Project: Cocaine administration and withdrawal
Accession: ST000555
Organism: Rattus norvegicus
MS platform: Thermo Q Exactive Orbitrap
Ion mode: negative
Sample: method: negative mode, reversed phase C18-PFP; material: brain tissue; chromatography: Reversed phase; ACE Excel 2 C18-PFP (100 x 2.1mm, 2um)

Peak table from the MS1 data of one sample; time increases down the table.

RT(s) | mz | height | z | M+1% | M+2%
27 | 279.2 | 6.6e3 | - | - | -
33 | 281.1 | 7.7e3 | - | - | -
33 | 404.2 | 7.1e3 | 1 | 21 | -
33 | 205.0 | 3.2e4 | - | - | -
33 | 191.0 | 1.3e4 | 1 | 18 | -
33 | 237.0 | 8.0e3 | - | - | -
34 | 579.1 | 1.0e4 | 1 | 16 | 12
34 | 303.1 | 1.4e4 | 1 | 34 | -
35 | 514.6 | 6.7e3 | - | - | -
35 | 213.1 | 6.8e3 | - | - | -
36 | 319.0 | 3.5e4 | - | - | -
36 | 85.0 | 3.2e4 | 1 | 10 | -
36 | 519.0 | 2.1e4 | - | - | -
36 | 552.6 | 1.8e4 | - | - | -
36 | 89.1 | 1.7e4 | - | - | -
36 | 199.1 | 1.7e4 | - | - | -
36 | 560.1 | 1.6e4 | - | - | -
36 | 538.6 | 1.4e4 | - | - | -
36 | 169.0 | 1.2e4 | - | - | -
36 | 152.9 | 1.1e4 | - | - | -
36 | 177.0 | 6.1e4 | - | - | -
36 | 101.0 | 5.5e4 | - | - | -
36 | 87.0 | 5.4e4 | - | - | -
36 | 472.0 | 4.5e4 | 1 | 27 | -
36 | 161.0 | 3.9e4 | - | - | -
36 | 294.9 | 3.0e4 | - | - | -
36 | 230.9 | 2.8e4 | - | - | -
36 | 229.0 | 2.0e4 | - | - | -
36 | 464.0 | 2.0e4 | - | - | -
36 | 99.0 | 1.8e4 | - | - | -
36 | 392.5 | 1.2e4 | - | - | -
36 | 155.1 | 1.0e4 | - | - | -
36 | 490.9 | 8.9e3 | - | - | -
36 | 684.6 | 7.0e3 | - | - | -
36 | 531.6 | 4.4e4 | - | - | -
36 | 390.1 | 3.4e4 | - | - | -
36 | 488.1 | 2.9e4 | - | - | -
36 | 484.8 | 2.5e4 | - | - | -
36 | 416.9 | 2.1e4 | - | - | -
36 | 495.1 | 1.9e4 | - | - | -
